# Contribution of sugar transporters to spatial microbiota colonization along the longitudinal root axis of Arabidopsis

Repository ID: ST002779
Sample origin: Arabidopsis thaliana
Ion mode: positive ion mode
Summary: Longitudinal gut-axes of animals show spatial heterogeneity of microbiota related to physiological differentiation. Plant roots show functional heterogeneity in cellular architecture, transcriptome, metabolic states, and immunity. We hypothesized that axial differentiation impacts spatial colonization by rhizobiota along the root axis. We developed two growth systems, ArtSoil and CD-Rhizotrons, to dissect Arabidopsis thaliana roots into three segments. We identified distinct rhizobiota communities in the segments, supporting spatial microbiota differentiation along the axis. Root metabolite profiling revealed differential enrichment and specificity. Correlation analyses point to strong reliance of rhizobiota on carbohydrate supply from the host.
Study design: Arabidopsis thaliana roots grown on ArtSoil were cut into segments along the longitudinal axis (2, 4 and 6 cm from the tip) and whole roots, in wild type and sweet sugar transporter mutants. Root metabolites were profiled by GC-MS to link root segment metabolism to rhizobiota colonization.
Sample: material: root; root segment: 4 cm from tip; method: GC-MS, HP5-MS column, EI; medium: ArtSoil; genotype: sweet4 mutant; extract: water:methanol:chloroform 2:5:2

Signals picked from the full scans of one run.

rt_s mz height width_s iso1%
1527 145.0 1.8e3 8 -
1534 96.9 2.9e3 60 -
1538 156.0 1.8e3 14 -
1549 369.1 2.8e3 4 -
1550 415.0 1.9e3 4 -
1550 429.1 8.6e3 4 44
1550 503.1 3.2e3 3 -
1550 355.1 1.4e4 4 34
1550 295.1 5.5e3 4 34
1550 342.0 1.9e3 6 -
1550 223.0 3.2e3 4 19
1550 504.1 1.7e3 3 -
1553 156.0 1.8e3 8 -
1554 97.0 2.6e3 2 -
1555 175.1 3.3e3 5 -
1556 316.2 7.4e3 3 -
1570 156.0 1.9e3 20 -
1577 96.9 2.7e3 35 -
1601 183.1 1.9e3 4 -
1613 97.1 2.0e3 1 -
